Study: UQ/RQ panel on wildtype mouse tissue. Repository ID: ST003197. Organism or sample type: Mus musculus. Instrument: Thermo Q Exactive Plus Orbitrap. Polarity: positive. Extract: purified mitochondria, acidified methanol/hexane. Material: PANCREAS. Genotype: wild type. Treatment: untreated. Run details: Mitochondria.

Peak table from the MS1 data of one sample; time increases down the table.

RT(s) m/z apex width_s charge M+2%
59 832.599 2.8e4 3 - -
59 835.604 2.5e4 3 - -
59 748.630 2.7e4 1 - -
59 913.595 2.6e4 1 - -
59 802.638 2.2e4 6 - -
59 900.556 2.2e4 32 - -
60 932.518 2.6e4 1 - -
60 846.634 2.2e4 2 - -
60 768.177 2.9e4 28 - -
60 886.544 5.5e4 2 - -
60 765.529 3.2e4 1 - -
60 958.535 2.5e4 2 - -
60 853.512 4.3e4 39 - -
61 774.529 3.3e4 2 - -
61 865.574 2.4e4 6 - -
61 842.560 3.1e4 3 - -
61 820.587 3.3e4 2 - -
61 932.515 2.6e4 2 - -
61 765.510 3.5e4 1 - -
61 832.587 3.3e4 5 - -
62 927.749 3.8e4 3 - -
62 875.500 3.3e4 12 - -
62 722.506 4.5e4 10 - -
62 759.212 4.4e4 32 - -
62 927.511 2.9e4 8 - -
62 929.559 2.6e4 4 - -
63 877.568 3.4e4 4 - -
63 678.475 3.7e4 5 1 -
63 774.548 3.3e4 3 - -
64 765.507 3.3e4 2 - -
64 862.548 3.7e4 2 - -
64 645.490 4.6e4 2 1 -
64 832.249 3.9e4 53 - -
65 862.536 3.6e4 5 - -
65 820.581 2.3e4 1 - -
65 850.495 2.2e4 2 - -
65 758.218 5.3e4 2 - -
65 765.528 3.4e4 2 - -
65 807.561 5.6e4 4 - -
65 864.574 5.0e4 32 - -
65 601.513 3.7e4 3 - -
65 944.483 3.4e4 16 - -
65 703.564 3.0e4 4 1 -
65 693.523 2.6e4 19 - -
65 758.233 5.7e4 2 - -
65 927.754 4.2e4 17 - -
65 610.180 3.3e4 89 - -
65 826.456 2.8e4 4 - -
65 932.513 2.5e4 3 - -
66 765.509 3.6e4 3 - -
66 807.583 5.1e4 2 - -
66 820.593 2.9e4 1 - -
66 634.451 4.1e4 6 1 -
66 930.594 2.4e4 2 - -
66 870.483 2.3e4 7 - -
67 929.572 2.6e4 1 - -
67 865.577 2.7e4 4 - -
67 779.563 2.5e4 10 - -
67 820.597 2.7e4 2 - -
67 878.578 3.5e4 11 - -
67 875.501 3.5e4 13 - -
67 815.546 4.2e4 16 - -
67 912.571 3.8e4 28 - -
67 877.569 3.4e4 4 - -
67 844.621 2.5e4 1 - -
68 774.548 3.1e4 6 1 -
68 768.320 6.5e4 64 - -
68 807.561 5.1e4 3 - -
68 758.219 4.7e4 1 - -
68 769.264 3.6e4 1 - -
68 765.507 2.6e4 1 - -
69 933.525 2.5e4 2 - -
69 944.483 3.2e4 8 - -
69 958.525 2.9e4 22 - -
69 930.622 3.6e4 48 - -
69 631.555 2.7e4 17 - -
69 844.609 2.3e4 4 - -
69 927.514 3.4e4 26 - -
69 826.478 2.6e4 5 - -
70 886.545 5.2e4 2 - -
70 731.584 3.2e4 6 - -
70 823.468 3.3e4 2 - -
70 862.543 3.2e4 2 - -
70 833.244 3.0e4 10 - -
70 932.513 2.7e4 2 - -
70 600.508 2.6e4 2 - -
70 828.513 5.5e4 5 1 -
70 857.528 3.6e4 67 - -
70 929.569 2.7e4 1 - -
70 835.606 2.4e4 3 - -
70 877.560 3.2e4 3 - -
70 844.619 2.5e4 3 - -
70 601.519 5.3e4 33 - -
71 658.510 5.8e4 7 - -
71 600.498 3.1e4 2 - -
71 659.510 2.3e4 5 - -
72 703.556 3.5e4 7 - -
72 932.514 2.2e4 1 - -
72 865.583 2.5e4 2 - -
72 820.600 2.6e4 1 - -
72 823.476 3.3e4 2 - -
72 886.553 5.2e4 4 - -
72 862.542 3.5e4 2 - -
72 844.477 3.0e4 31 1 -
72 765.510 3.2e4 2 - -
72 807.584 6.2e4 2 - -
73 842.567 3.4e4 1 - -
73 877.569 3.1e4 3 - -
73 769.264 3.5e4 1 - -
73 823.467 2.9e4 4 - -
73 892.647 2.2e4 2 - -
73 892.656 2.6e4 4 - -
74 828.522 4.6e4 2 - -
74 862.542 3.5e4 14 - -
74 842.555 2.4e4 2 - -
74 826.461 2.6e4 1 - -
74 820.575 2.5e4 1 - -
74 768.177 2.5e4 6 - -
75 929.562 2.7e4 7 - -
75 759.219 3.7e4 2 - -
75 774.549 2.9e4 3 - -
75 932.522 2.2e4 5 - -
76 834.238 2.9e4 32 - -
76 600.509 3.1e4 4 - -
76 877.570 2.9e4 2 - -
76 722.512 2.6e4 2 - -
76 773.599 3.6e4 41 - -
76 848.646 3.4e4 2 - -
76 878.580 3.6e4 7 - -
76 831.558 2.8e4 20 - -
76 768.928 2.6e4 1 - -
77 933.522 2.3e4 1 - -
77 886.557 4.8e4 2 - -
77 853.515 3.5e4 10 - -
77 731.587 3.1e4 3 - -
77 929.581 2.7e4 2 - -
77 820.575 2.5e4 2 - -
77 722.508 3.2e4 35 - -
77 842.556 2.8e4 1 - -
77 835.604 2.3e4 8 - -
78 832.587 3.3e4 2 - -
78 731.602 3.1e4 1 - -
78 890.594 5.0e4 2 - -
78 823.468 2.8e4 2 - -
79 824.472 4.0e4 6 - -
79 703.561 3.3e4 10 - -
79 765.510 3.1e4 5 - -
79 768.928 2.5e4 2 - -
79 774.550 3.2e4 2 - -
79 779.569 2.9e4 8 - -
79 865.586 2.6e4 2 - -
79 833.245 3.2e4 5 - -
79 797.582 3.4e4 18 - -
80 769.264 3.0e4 1 - -
80 844.453 2.8e4 3 - -
80 832.581 3.5e4 2 - -
81 807.584 5.6e4 2 - -
81 779.576 2.7e4 1 - -
81 820.581 3.5e4 3 - -
81 877.569 3.0e4 1 - -
81 844.479 2.7e4 2 - -
82 731.587 2.5e4 2 - -
82 932.505 2.4e4 1 - -
82 798.537 4.4e4 25 - -
82 820.600 2.9e4 2 - -
82 765.529 2.9e4 3 - -
82 833.245 2.8e4 7 - -
82 768.928 2.4e4 4 - -
82 944.481 2.8e4 9 - -
82 829.521 3.0e4 7 - -
82 929.566 2.9e4 3 - -
83 758.219 6.0e4 18 - -
83 874.489 3.8e4 1 - -
83 832.571 2.8e4 1 - -
83 779.565 2.8e4 5 - -
83 861.546 3.6e4 28 - -
83 600.509 2.7e4 1 - -
83 865.573 2.6e4 11 - -
83 768.177 2.3e4 3 - -
84 717.536 5.3e4 15 - -
84 831.557 3.1e4 9 - -
84 878.585 3.4e4 3 - -
84 823.478 2.7e4 8 - -
84 834.252 2.5e4 2 - -
84 774.550 3.0e4 5 - -
84 829.524 2.8e4 4 - -
85 926.524 5.3e4 14 - -
85 823.467 2.5e4 1 - -
85 913.573 2.3e4 26 - -
86 932.528 2.2e4 2 - -
86 854.587 3.5e4 14 - -
86 875.502 2.8e4 4 - -
86 631.554 3.0e4 14 - -
86 853.516 3.4e4 9 - -
86 835.603 2.2e4 1 - -
87 928.602 4.4e4 15 - -
87 765.509 2.6e4 2 - -
87 807.561 6.1e4 3 - -
87 774.551 3.2e4 2 - -
87 865.586 2.5e4 1 - -
87 874.481 4.0e4 9 - -
87 862.529 3.3e4 1 - -
87 758.234 5.4e4 1 - -
87 600.499 2.3e4 2 - -
88 831.562 3.5e4 12 - -
88 807.584 7.0e4 19 - -
88 932.517 2.9e4 5 - -
88 865.576 2.4e4 2 - -
88 875.506 2.7e4 11 - -
88 903.596 3.4e4 1 - -
88 943.493 3.0e4 3 - -
89 798.540 4.3e4 8 - -
89 768.928 2.4e4 3 - -
89 759.212 4.5e4 15 - -
89 842.558 3.6e4 14 - -
89 844.612 2.6e4 33 - -
89 878.584 3.2e4 2 - -
89 758.218 5.2e4 4 - -
89 912.572 4.1e4 35 - -
89 835.602 2.7e4 2 - -
89 832.584 3.5e4 4 - -
89 833.252 2.9e4 3 - -
89 832.567 3.0e4 1 - -
90 929.560 2.7e4 2 - -
90 862.517 3.1e4 3 - -
90 774.551 2.9e4 2 - -
91 877.559 2.8e4 7 - -
91 765.528 3.3e4 17 - -
91 731.586 3.0e4 4 - -
91 708.509 3.1e4 4 - -
91 815.545 3.6e4 10 - -
91 833.242 3.0e4 4 - -
91 865.572 2.4e4 4 - -
91 768.927 2.2e4 1 - -
91 943.502 2.9e4 2 - -
92 831.553 3.0e4 2 - -
92 820.607 2.7e4 1 - -
92 758.232 5.7e4 2 - -
92 862.536 3.2e4 6 - -
92 823.482 2.2e4 7 - -
93 878.583 3.7e4 6 - -
93 932.523 2.4e4 4 - -
94 701.534 3.5e4 12 - -
94 758.218 5.0e4 4 - -
94 832.528 3.3e4 1 - -
94 631.554 3.1e4 18 - -
94 927.755 4.2e4 19 - -
94 842.556 3.0e4 3 - -
94 822.455 3.3e4 2 - -
94 708.505 3.2e4 20 - -
94 829.526 2.9e4 2 - -
94 833.256 2.6e4 4 - -
95 864.571 4.3e4 6 - -
95 774.599 4.6e4 5 - -
95 861.546 2.9e4 2 - -
95 835.601 2.2e4 3 - -
95 832.560 3.5e4 2 - -
95 731.605 3.3e4 2 - -
95 768.928 2.2e4 2 - -
95 824.468 2.6e4 1 - -
95 842.564 3.3e4 2 - -
95 882.601 2.6e4 7 - -
95 826.466 2.3e4 2 - -
96 932.515 2.5e4 2 - -
96 929.576 2.4e4 2 - -
96 739.559 2.6e4 2 - -
96 861.537 3.4e4 2 - -
96 877.568 2.8e4 1 - -
96 721.555 2.8e4 3 - -
97 631.557 2.6e4 1 1 -
97 822.481 3.1e4 2 1 -
97 600.499 2.4e4 9 - -
97 820.588 3.5e4 5 - -
97 944.473 2.5e4 2 - -
97 826.479 2.2e4 3 - -
97 865.575 2.8e4 11 - -
97 604.387 7.3e4 4 1 -
97 759.205 3.7e4 2 - -
97 773.594 3.1e4 7 - -
98 609.338 3.2e4 3 - -
98 842.554 2.6e4 1 - -
98 731.587 4.0e4 3 - -
98 758.233 5.7e4 6 - -
98 845.465 2.9e4 1 - -
98 891.591 2.3e4 7 - -
98 929.558 2.2e4 3 - -
98 815.545 3.9e4 11 - -
99 877.562 2.2e4 1 - -
99 758.219 4.5e4 1 - -
99 829.526 2.9e4 2 - -
99 848.493 2.2e4 2 - -
99 774.540 2.8e4 1 - -
99 833.256 2.5e4 1 - -
99 861.539 4.2e4 9 - -
99 844.480 3.9e4 2 - -
100 874.482 4.6e4 10 - -
100 878.582 3.2e4 5 - -
100 877.573 3.3e4 2 - -
100 774.551 3.1e4 2 - -
100 832.546 3.1e4 2 - -
100 801.454 2.6e4 1 - -
100 739.545 2.2e4 2 - -
100 932.516 2.2e4 1 - -
100 834.487 3.7e4 8 - -
100 833.243 2.9e4 9 - -
101 850.484 2.8e4 2 - -
101 862.538 3.5e4 4 - -
101 886.557 4.3e4 5 - -
101 850.497 2.4e4 1 - -
101 801.457 3.1e4 2 - -
101 744.331 2.7e4 2 - -
101 600.498 2.4e4 7 - -
101 731.598 2.7e4 1 - -
102 775.549 2.9e4 24 - -
102 826.457 3.9e4 4 - -
102 931.523 3.3e4 1 - -
102 929.569 2.1e4 1 - -
102 686.550 5.6e4 3 - -
102 822.454 3.0e4 1 - -
103 833.256 2.7e4 2 - -
103 802.483 2.5e4 5 - -
103 850.476 3.2e4 2 - -
103 600.508 2.5e4 3 - -
103 897.488 2.3e4 24 - -
103 943.487 5.1e4 17 - -
103 845.461 3.0e4 8 - -
103 869.460 2.9e4 2 - -
104 825.471 6.0e4 10 - -
104 759.215 4.1e4 3 - -
104 848.485 2.5e4 5 - -
104 944.480 6.8e4 10 1 33
104 826.457 4.5e4 3 - -
104 824.472 4.5e4 10 - -
104 864.562 4.3e4 3 - -
104 856.526 4.2e4 1 - -
104 801.458 4.1e4 5 - -
104 931.512 3.5e4 2 - -
104 822.479 3.1e4 7 1 -
104 893.472 2.9e4 10 - -
104 856.511 2.8e4 1 - -
104 844.456 4.5e4 32 - -
104 875.498 4.0e4 8 - -
105 860.524 7.2e4 76 - -
105 820.594 3.1e4 4 - -
105 721.556 2.5e4 14 - -
105 894.474 2.8e4 5 - -
105 774.550 3.0e4 1 - -
105 764.510 2.8e4 2 - -
105 800.478 2.2e4 2 - -
105 842.533 2.8e4 1 - -
106 874.479 5.5e4 16 - -
106 886.544 4.4e4 6 - -
106 862.527 4.0e4 5 - -
106 927.514 3.6e4 15 - -
106 701.531 3.2e4 19 - -
106 773.600 3.0e4 3 - -
106 847.491 2.1e4 3 - -
106 642.514 5.6e4 4 1 -
106 865.574 2.8e4 11 - -
106 842.519 3.8e4 1 - -
106 912.566 3.7e4 1 - -
106 731.603 3.3e4 2 - -
106 803.526 2.5e4 2 - -
106 774.624 2.2e4 2 - -
107 853.514 4.3e4 19 - -
107 850.489 3.0e4 3 - -
107 798.539 5.0e4 7 - -
107 833.581 2.4e4 3 - -
107 748.522 3.7e4 2 - -
107 745.834 2.2e4 2 - -
107 843.511 2.2e4 4 - -
107 901.555 2.1e4 7 - -
107 802.526 6.8e4 5 - -
107 872.575 2.5e4 5 - -
107 829.519 5.6e4 21 - -
108 875.496 4.0e4 4 - -
108 923.730 2.2e4 5 - -
108 875.487 3.6e4 1 - -
108 854.586 3.4e4 10 - -
108 600.509 2.7e4 1 - -
108 758.797 2.7e4 6 - -
108 613.445 2.8e4 3 - -
108 877.556 2.6e4 2 - -
108 730.554 5.6e4 1 - -
108 931.514 3.9e4 3 - -
108 775.529 4.1e4 5 - -
108 803.525 3.9e4 3 - -
108 799.548 3.8e4 6 - -
108 815.535 3.4e4 3 - -
108 764.499 2.2e4 1 - -
108 826.468 2.2e4 1 - -
108 832.586 6.8e4 6 - -
108 842.504 3.8e4 2 - -
108 749.529 3.7e4 3 - -
108 850.475 3.4e4 3 - -
108 758.853 3.3e4 60 - -
108 835.602 3.3e4 6 - -
108 731.588 3.2e4 7 - -
108 822.491 2.6e4 1 - -
109 799.554 2.9e4 5 - -
